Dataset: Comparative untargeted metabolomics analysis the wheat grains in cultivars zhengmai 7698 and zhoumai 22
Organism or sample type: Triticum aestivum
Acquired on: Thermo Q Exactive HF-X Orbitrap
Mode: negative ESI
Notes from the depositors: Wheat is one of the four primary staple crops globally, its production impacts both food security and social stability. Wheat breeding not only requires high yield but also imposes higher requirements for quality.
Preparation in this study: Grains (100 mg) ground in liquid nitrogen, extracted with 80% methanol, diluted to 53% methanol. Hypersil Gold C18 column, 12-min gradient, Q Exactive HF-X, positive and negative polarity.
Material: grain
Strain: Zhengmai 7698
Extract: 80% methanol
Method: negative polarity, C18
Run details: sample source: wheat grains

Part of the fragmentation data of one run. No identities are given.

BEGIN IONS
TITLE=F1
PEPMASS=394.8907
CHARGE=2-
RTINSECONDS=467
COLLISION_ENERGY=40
573.411 106
551.220 96
374.990 170
355.010 175
334.992 126
314.991 91
301.003 263
258.922 144
258.683 92
215.504 999
190.928 886
174.957 116
146.938 931
102.948 553
62.399 172
END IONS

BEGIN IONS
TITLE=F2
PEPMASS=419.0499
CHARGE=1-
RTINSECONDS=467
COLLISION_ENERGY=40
399.000 464
379.002 456
363.923 305
300.994 999
300.094 297
184.183 344
183.190 283
END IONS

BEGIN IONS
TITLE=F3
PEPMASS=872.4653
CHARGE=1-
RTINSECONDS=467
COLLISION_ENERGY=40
664.972 218
619.804 197
534.278 186
497.263 207
422.036 209
347.660 220
300.985 999
112.985 283
111.139 202
107.094 173
END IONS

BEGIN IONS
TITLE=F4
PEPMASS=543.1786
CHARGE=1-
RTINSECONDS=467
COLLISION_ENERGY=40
475.349 371
407.199 153
383.892 138
339.219 380
300.978 999
271.232 321
112.985 862
END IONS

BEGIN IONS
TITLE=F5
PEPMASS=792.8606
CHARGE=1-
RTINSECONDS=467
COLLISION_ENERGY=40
709.391 315
613.875 169
440.006 172
301.001 999
265.771 167
202.764 179
END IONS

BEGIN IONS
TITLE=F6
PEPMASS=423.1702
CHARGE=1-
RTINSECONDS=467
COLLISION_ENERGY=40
402.999 70
382.997 60
377.164 999
355.186 76
349.174 73
346.313 63
301.017 128
300.975 343
218.985 177
190.989 64
129.865 58
95.107 49
END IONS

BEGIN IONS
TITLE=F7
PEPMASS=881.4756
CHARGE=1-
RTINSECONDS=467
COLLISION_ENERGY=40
728.434 112
343.196 112
300.988 375
216.267 999
159.089 118
124.907 118
END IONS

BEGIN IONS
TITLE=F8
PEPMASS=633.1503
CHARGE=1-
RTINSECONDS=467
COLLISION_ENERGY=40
579.864 151
508.577 142
301.002 999
300.961 280
276.086 131
212.130 130
END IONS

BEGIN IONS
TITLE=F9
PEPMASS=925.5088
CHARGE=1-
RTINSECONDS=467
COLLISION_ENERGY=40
791.643 322
709.781 519
642.249 324
301.013 536
300.971 999
133.079 314
END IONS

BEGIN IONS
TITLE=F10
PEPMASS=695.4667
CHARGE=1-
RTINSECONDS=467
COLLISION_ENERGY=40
590.330 167
502.495 170
408.215 144
319.150 142
308.111 154
301.013 289
300.973 333
279.235 337
279.081 164
215.014 999
214.988 842
145.107 152
99.068 141
84.958 138
END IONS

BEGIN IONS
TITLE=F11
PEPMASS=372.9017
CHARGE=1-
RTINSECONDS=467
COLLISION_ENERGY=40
357.014 866
352.992 208
332.997 141
305.177 194
304.920 711
248.997 144
228.991 173
225.007 562
215.014 263
214.978 420
214.901 112
214.772 142
208.978 308
174.956 999
146.960 768
145.812 110
126.916 121
91.021 184
END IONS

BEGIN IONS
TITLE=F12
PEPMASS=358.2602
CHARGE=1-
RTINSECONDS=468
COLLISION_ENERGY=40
301.007 226
300.966 130
281.292 82
218.160 76
214.922 999
174.959 82
112.118 73
END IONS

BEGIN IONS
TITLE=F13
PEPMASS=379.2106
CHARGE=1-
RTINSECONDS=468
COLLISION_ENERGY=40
300.996 32
242.943 222
174.955 999
174.931 27
146.960 445
118.965 49
END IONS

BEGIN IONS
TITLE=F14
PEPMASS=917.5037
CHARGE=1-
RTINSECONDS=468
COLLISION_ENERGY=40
444.688 73
411.072 74
345.203 76
300.987 272
214.876 999
161.110 67
65.018 72
END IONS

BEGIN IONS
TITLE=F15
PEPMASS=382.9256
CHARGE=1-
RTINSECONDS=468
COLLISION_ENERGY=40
363.001 150
315.258 264
315.198 98
302.990 109
301.014 266
300.970 230
296.198 133
278.187 135
246.939 85
178.964 497
178.947 471
150.955 216
142.880 72
110.975 999
94.970 80
85.101 82
70.942 79
62.069 61
END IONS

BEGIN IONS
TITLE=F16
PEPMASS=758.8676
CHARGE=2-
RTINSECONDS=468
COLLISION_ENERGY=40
435.398 256
300.983 495
282.616 273
263.253 260
221.891 219
216.845 951
216.819 999
152.994 429
END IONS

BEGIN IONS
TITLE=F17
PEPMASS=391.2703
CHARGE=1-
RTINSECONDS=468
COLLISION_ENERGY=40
350.990 368
313.062 205
302.988 194
300.994 999
268.078 187
266.990 253
255.236 220
216.991 236
159.147 167
133.886 165
133.022 173
89.100 155
70.994 176
62.077 150
END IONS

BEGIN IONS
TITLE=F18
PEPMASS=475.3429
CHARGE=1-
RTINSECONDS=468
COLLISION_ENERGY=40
475.345 999
413.348 140
395.340 60
359.333 55
357.319 102
339.215 236
301.004 171
298.262 46
271.228 240
271.202 56
213.786 564
213.760 198
205.128 42
180.975 59
158.979 38
117.119 42
112.985 331
83.050 83
END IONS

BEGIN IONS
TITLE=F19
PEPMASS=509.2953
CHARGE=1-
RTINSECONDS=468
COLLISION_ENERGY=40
509.294 999
338.873 52
304.914 904
301.010 207
300.968 153
236.951 84
174.955 957
146.960 524
118.966 61
96.959 116
91.998 67
END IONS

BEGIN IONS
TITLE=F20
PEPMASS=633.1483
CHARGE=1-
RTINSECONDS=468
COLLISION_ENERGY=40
300.981 999
164.402 193
112.986 148
102.362 150
96.197 168
95.582 165
62.522 334
62.519 279
56.105 156
51.074 165
END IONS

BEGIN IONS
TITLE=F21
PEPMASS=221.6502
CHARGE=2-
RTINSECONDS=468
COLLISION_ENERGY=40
379.972 120
300.978 184
270.900 116
259.040 114
217.521 704
200.998 216
190.999 131
180.992 136
179.243 112
154.992 999
153.017 112
152.996 117
116.143 109
112.986 121
91.772 109
90.287 105
61.871 97
60.197 123
57.235 97
53.134 117
52.830 90
END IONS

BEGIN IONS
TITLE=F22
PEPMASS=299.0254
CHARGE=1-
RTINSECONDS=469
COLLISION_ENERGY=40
282.994 999
278.991 510
266.967 262
259.004 163
244.748 116
238.996 274
231.178 307
230.989 127
218.988 121
216.160 226
216.125 283
166.993 122
158.944 124
158.930 105
150.990 396
127.868 112
94.924 177
END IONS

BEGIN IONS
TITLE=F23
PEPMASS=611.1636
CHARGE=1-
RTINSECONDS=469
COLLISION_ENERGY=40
513.871 169
301.008 999
300.967 446
90.849 173
62.530 462
62.297 169
60.570 169
59.713 153
55.256 174
END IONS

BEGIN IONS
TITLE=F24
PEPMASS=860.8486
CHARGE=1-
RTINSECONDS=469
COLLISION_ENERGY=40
549.892 252
441.774 275
301.009 999
300.967 437
274.179 249
END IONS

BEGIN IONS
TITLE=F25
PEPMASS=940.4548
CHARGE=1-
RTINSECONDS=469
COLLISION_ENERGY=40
813.814 253
303.575 221
300.981 408
216.527 999
216.500 922
131.563 220
94.174 230
91.560 241
66.866 215
END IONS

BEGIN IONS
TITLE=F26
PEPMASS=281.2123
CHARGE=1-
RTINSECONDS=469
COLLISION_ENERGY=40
281.216 999
275.802 77
261.000 216
240.989 518
232.985 134
204.990 80
164.800 61
150.946 76
118.878 67
82.998 60
51.949 58
END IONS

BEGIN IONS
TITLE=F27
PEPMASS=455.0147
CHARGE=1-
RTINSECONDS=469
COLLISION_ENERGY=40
415.004 70
395.002 63
300.973 149
281.149 63
256.730 67
250.967 100
214.099 999
214.075 109
114.990 196
112.984 413
65.043 64
END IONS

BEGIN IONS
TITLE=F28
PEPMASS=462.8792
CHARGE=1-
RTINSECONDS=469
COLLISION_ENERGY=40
458.066 170
422.997 207
300.998 506
235.813 187
214.131 271
214.087 999
214.051 352
214.017 178
190.929 426
188.943 168
174.956 288
146.938 224
68.064 170
END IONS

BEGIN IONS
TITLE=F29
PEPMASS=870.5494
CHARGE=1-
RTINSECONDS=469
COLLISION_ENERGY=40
710.034 504
656.541 201
562.312 174
301.004 999
300.962 350
246.880 170
207.264 197
198.964 168
190.947 204
159.137 184
147.831 177
136.040 184
102.079 173
84.031 168
END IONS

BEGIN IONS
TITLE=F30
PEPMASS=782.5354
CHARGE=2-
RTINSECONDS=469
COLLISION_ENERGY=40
1040.518 106
782.541 623
714.550 186
480.411 92
295.230 144
279.233 298
270.998 95
215.821 999
150.883 110
126.134 95
116.931 91
END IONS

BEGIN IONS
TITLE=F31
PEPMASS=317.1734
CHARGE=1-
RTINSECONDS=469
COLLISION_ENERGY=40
317.177 34
248.961 31
180.972 120
112.985 999
END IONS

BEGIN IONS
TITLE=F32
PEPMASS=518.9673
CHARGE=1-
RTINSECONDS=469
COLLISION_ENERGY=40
318.985 331
314.944 94
305.177 102
301.000 301
268.985 487
218.989 396
215.145 209
215.118 999
178.951 227
168.991 412
118.992 216
110.976 442
END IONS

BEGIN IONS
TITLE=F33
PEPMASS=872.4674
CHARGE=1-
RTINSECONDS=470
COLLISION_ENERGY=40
710.002 354
300.991 999
193.031 115
105.695 112
65.776 104
62.550 258
END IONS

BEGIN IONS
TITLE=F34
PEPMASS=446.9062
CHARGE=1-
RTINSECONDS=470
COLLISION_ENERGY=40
315.200 25
310.931 62
300.998 68
242.944 510
225.011 24
174.955 999
174.931 34
160.978 20
146.960 459
118.967 38
112.986 37
END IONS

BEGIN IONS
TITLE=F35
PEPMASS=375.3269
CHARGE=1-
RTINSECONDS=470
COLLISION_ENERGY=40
375.327 999
359.018 15
355.000 8
334.993 9
333.316 61
331.340 12
314.989 13
300.991 65
238.931 56
213.054 9
170.944 20
159.080 8
122.037 9
112.984 48
102.956 228
81.034 22
68.089 7
63.943 9
END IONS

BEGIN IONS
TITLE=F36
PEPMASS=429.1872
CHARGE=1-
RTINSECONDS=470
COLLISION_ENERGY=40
361.204 131
315.198 171
301.012 177
300.974 203
293.214 174
292.988 118
225.000 106
214.223 236
214.198 999
209.189 81
192.998 85
157.011 478
112.985 658
110.976 286
89.023 462
66.035 77
END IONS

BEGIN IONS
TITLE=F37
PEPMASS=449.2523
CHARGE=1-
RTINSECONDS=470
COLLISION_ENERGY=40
388.989 185
329.113 125
317.174 531
315.163 201
300.996 999
299.164 259
231.178 148
197.241 117
176.961 170
174.957 313
158.986 121
146.962 132
112.986 114
65.977 107
END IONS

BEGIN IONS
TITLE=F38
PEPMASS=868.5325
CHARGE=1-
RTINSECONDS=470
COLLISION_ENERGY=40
835.989 91
746.869 93
497.858 97
482.410 83
397.075 81
362.688 84
300.995 392
214.055 999
214.029 376
110.134 74
104.865 89
END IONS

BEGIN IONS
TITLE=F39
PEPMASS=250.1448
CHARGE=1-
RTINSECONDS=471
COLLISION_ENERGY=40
250.145 999
234.114 7
215.926 13
113.988 26
112.985 24
END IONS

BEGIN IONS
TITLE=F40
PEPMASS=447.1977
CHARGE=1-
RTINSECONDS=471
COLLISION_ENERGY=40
379.188 48
315.200 33
310.930 64
300.986 72
242.944 438
225.011 34
174.956 999
174.931 28
146.960 457
118.965 46
112.986 47
END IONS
